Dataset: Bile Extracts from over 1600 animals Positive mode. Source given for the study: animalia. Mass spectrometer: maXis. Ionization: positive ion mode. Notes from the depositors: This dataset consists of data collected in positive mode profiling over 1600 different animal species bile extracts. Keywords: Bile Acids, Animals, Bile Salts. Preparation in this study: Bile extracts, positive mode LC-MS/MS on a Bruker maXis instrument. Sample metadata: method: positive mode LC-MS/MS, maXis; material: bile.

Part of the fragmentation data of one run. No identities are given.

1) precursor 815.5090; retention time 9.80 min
  Peak m/z     height
---------------------
   142.938        5.4
   153.136       68.7
   154.137        7.6
   158.958        5.8
   282.273       11.3
   638.566        8.1
   638.604       10.8
   639.617        6.2
   676.598        6.7
   685.428        9.3
   686.430       10.3
   812.642        8.0
   813.495        7.8
   815.510      100.0

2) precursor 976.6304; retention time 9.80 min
  Peak m/z     height
---------------------
   226.944        5.9
   309.164        3.4
   310.132        2.8
   313.232        3.2
   685.420        3.3
   840.438        6.1
   840.653      100.0
   841.485        7.6
   841.527       10.6
   841.659       53.2
   842.535        4.7
   842.595        6.4
   842.664       16.8
   843.618        2.9

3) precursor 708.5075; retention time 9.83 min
  Peak m/z     height
---------------------
   184.070       20.9
   439.204       26.9
   440.204        8.5
   495.261      100.0
   496.262       21.6
   551.328       92.4
   552.333       28.3
   574.485       18.2
   607.391       55.7
   608.389       35.9
   609.390       13.8
   663.447       44.2
   664.453       14.6
   665.454       10.2

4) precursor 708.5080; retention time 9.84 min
  Peak m/z     height
---------------------
   184.073       33.9
   185.074       11.3
   439.208       14.5
   495.260      100.0
   496.259       14.3
   551.332       66.6
   552.303       19.2
   552.339       18.7
   574.518       11.2
   607.387       41.8
   608.400       17.2
   609.394       11.2
   663.450       30.0
   664.464       17.0

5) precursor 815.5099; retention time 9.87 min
  Peak m/z     height
---------------------
   142.930        6.4
   152.084        5.6
   153.136       26.5
   154.139        5.1
   184.075        3.8
   265.243        4.4
   282.280       11.8
   300.283        5.9
   638.606       10.4
   685.452        4.2
   813.453        4.4
   813.557        3.9
   813.634        5.8
   815.505      100.0

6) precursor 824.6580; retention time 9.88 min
  Peak m/z     height
---------------------
   104.071        2.3
   203.180        3.0
   226.949        8.1
   257.229        2.6
   301.213        2.8
   588.528        4.6
   685.431       19.8
   686.430       19.1
   687.377        2.4
   687.449        4.0
   820.611        2.5
   821.592        5.6
   822.626        6.0
   824.655      100.0

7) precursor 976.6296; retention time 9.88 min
  Peak m/z     height
---------------------
   158.964        3.8
   226.954        8.7
   362.928        5.6
   840.466        4.2
   840.538        8.7
   840.652      100.0
   841.528       16.1
   841.659       71.5
   842.480        5.6
   842.536        7.7
   842.614        9.8
   842.664       14.8
   843.654        4.7
   974.648        5.2

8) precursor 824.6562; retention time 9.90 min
  Peak m/z     height
---------------------
   142.937        1.8
   226.948        2.1
   301.215        4.9
   318.298        1.8
   588.457        1.8
   588.536        3.5
   589.545        2.0
   666.652        1.7
   685.421       11.9
   686.439        8.9
   821.640        2.3
   822.596        3.7
   822.639        5.2
   824.657      100.0

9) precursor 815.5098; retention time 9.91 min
  Peak m/z     height
---------------------
   142.936        5.7
   153.139       23.2
   154.146        3.6
   184.074        4.4
   282.281       10.5
   300.285        4.1
   566.480        3.4
   638.600       15.7
   639.602        3.3
   656.617        4.5
   686.437        3.9
   813.501        3.4
   813.625        4.8
   815.509      100.0

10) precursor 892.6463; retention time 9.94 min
  Peak m/z     height
---------------------
   158.962        8.0
   226.949       13.5
   588.521        5.2
   822.635        4.5
   823.623        4.1
   823.666        5.2
   824.386        4.2
   824.552       16.4
   824.660      100.0
   825.669       47.0
   826.650       17.2
   827.623        5.9
   846.612        5.2
   892.634        4.1

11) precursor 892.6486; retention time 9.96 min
  Peak m/z     height
---------------------
   158.962       12.3
   226.951       14.2
   822.631       11.1
   823.650        5.9
   824.381        4.2
   824.549       11.8
   824.664      100.0
   825.663       45.4
   826.585        4.4
   826.649       14.6
   826.689       15.6
   827.530        4.2
   827.640        7.8
   827.699        4.7

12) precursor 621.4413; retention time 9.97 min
  Peak m/z     height
---------------------
   204.983        8.6
   239.091        9.8
   253.103      100.0
   264.271       21.8
   329.961        8.9
   351.955        9.3
   393.967        8.6
   455.956        9.1
   475.979       10.3
   476.007       11.1
   477.986       24.3
   540.001       53.6
   558.022       19.6
   621.448       22.6

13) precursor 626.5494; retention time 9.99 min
  Peak m/z     height
---------------------
   158.963        8.9
   216.920       19.8
   226.947       14.5
   255.120        6.6
   311.285        6.7
   358.266        6.8
   578.548        7.0
   623.016        9.5
   623.543        8.0
   623.611        8.3
   624.458       12.0
   624.538       21.7
   624.606       23.1
   626.547      100.0

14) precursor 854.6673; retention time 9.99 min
  Peak m/z     height
---------------------
   158.971        4.5
   189.151        2.1
   201.123        2.1
   226.955        2.2
   301.210        5.5
   652.573        3.2
   666.463        2.0
   716.629        3.7
   823.565        2.0
   850.680        6.1
   851.653       12.5
   852.672        4.9
   852.725        2.9
   854.672      100.0

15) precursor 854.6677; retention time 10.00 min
  Peak m/z     height
---------------------
   149.132        1.5
   226.954        3.6
   301.216        6.2
   589.520        1.4
   716.608        2.3
   784.544        1.3
   787.455        1.2
   788.495        1.5
   850.636        4.8
   851.672        6.6
   852.589        3.1
   852.633        4.5
   852.670        4.3
   854.671      100.0

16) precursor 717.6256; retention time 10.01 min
  Peak m/z     height
---------------------
   121.101        4.0
   344.235        4.5
   349.159       43.4
   349.206        4.4
   349.284       55.3
   350.170        6.1
   350.285       14.7
   369.355        4.4
   588.495        5.7
   652.550        5.1
   714.580        5.8
   715.532        7.4
   715.599        9.0
   717.623      100.0

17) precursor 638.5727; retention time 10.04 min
  Peak m/z     height
---------------------
   267.121       17.5
   282.277        6.4
   320.286        5.3
   352.282        9.1
   380.308        5.7
   576.502        5.5
   576.544       10.1
   592.561       13.4
   620.562       10.6
   635.598        7.7
   636.462        6.0
   636.501        6.6
   636.544        6.4
   638.568      100.0

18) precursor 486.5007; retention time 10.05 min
  Peak m/z     height
---------------------
   123.083        1.6
   152.107        2.0
   158.966        4.0
   206.153        1.6
   220.129        2.6
   221.140        1.5
   222.136        2.3
   449.236        1.5
   470.442        1.6
   486.500      100.0

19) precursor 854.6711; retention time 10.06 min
  Peak m/z     height
---------------------
   203.056        0.7
   218.917        0.7
   226.950        0.7
   301.150        0.7
   301.216        2.0
   302.224        0.9
   516.365        0.7
   674.593        0.8
   716.646        0.7
   850.649        2.1
   851.615        1.6
   851.676        1.5
   852.645        2.3
   854.672      100.0

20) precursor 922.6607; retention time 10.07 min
  Peak m/z     height
---------------------
   216.925        3.0
   226.946        2.1
   850.652        2.2
   851.661        2.6
   852.688        2.5
   854.429        4.3
   854.670      100.0
   855.681       50.5
   856.557        3.9
   856.677       14.1
   857.682        5.6
   876.594        2.3
   876.663        3.4
   919.672        2.4

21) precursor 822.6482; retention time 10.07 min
  Peak m/z     height
---------------------
   158.934        1.7
   158.959        2.4
   166.104        1.7
   226.952        1.7
   264.272        1.8
   283.224        1.9
   313.200        1.7
   419.245        2.4
   686.436        1.6
   690.557        2.5
   819.558        2.1
   820.610        2.5
   820.661        3.0
   822.642      100.0

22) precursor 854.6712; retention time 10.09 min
  Peak m/z     height
---------------------
   226.956        0.8
   301.209        3.1
   302.227        0.6
   502.352        0.8
   675.576        0.8
   716.568        0.8
   716.613        0.6
   725.537        0.9
   850.654        1.5
   850.692        1.5
   851.635        1.7
   851.675        1.7
   852.661        2.8
   854.671      100.0

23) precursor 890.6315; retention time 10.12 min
  Peak m/z     height
---------------------
   107.084        3.1
   226.952        4.7
   658.570        3.7
   757.539        2.8
   822.452        7.6
   822.496        6.3
   822.642      100.0
   823.642       52.2
   824.595       10.1
   824.643       24.9
   825.641       11.2
   830.624        3.3
   844.624        4.6
   887.534        3.0

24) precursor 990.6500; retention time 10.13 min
  Peak m/z     height
---------------------
   158.971        2.7
   216.915        5.4
   226.954        4.9
   726.530        3.7
   822.633        4.5
   852.609        2.5
   854.502        3.3
   854.565       13.5
   854.671      100.0
   855.528        3.8
   855.678       54.1
   856.454        2.7
   856.676       16.0
   857.669        3.5

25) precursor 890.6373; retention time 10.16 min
  Peak m/z     height
---------------------
   158.963        4.9
   226.952        7.7
   822.499        8.2
   822.649      100.0
   823.539        9.9
   823.576       12.1
   823.645       46.4
   824.568        6.7
   824.622       15.4
   824.662       24.2
   825.671       14.8
   844.612        7.4
   887.637        3.1
   887.683        3.1

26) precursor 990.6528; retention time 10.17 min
  Peak m/z     height
---------------------
   218.928        2.8
   226.949        9.4
   526.255        4.2
   838.627        3.4
   853.723        3.4
   854.409        2.6
   854.663      100.0
   855.521        5.3
   855.678       60.7
   856.565        2.8
   856.685       24.0
   857.675        4.9
   956.732        3.1
   987.746        2.7

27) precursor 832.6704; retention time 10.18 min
  Peak m/z     height
---------------------
   282.276       12.1
   296.283        4.4
   300.295        4.5
   634.625        3.4
   652.618       22.3
   653.597        4.2
   653.636        6.5
   654.621        4.4
   670.635        4.9
   829.531       10.6
   829.640        4.7
   830.539        9.2
   830.660        8.6
   832.663      100.0

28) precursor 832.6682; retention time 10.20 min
  Peak m/z     height
---------------------
   226.954        5.2
   264.270        3.5
   282.239        4.2
   282.273       11.2
   296.285        8.7
   300.285        5.5
   634.606        2.7
   652.631       14.9
   653.641        7.9
   670.629        4.7
   671.643        3.8
   829.524        9.5
   830.519        6.2
   832.669      100.0

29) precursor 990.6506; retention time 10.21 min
  Peak m/z     height
---------------------
   226.949        4.0
   352.907        3.2
   850.677        3.3
   852.662        3.1
   853.754        4.9
   854.450        3.5
   854.500        4.9
   854.529        5.6
   854.670      100.0
   855.436        3.3
   855.493        4.7
   855.680       58.3
   856.660       16.2
   987.692        3.0

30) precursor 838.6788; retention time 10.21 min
  Peak m/z     height
---------------------
   153.071        2.8
   158.919        2.7
   158.965        4.7
   226.952       11.3
   362.928        5.1
   397.249        3.0
   430.909        2.6
   634.580        3.9
   834.675        4.7
   835.587        3.6
   835.650        4.5
   835.683        5.4
   836.681        5.5
   838.675      100.0
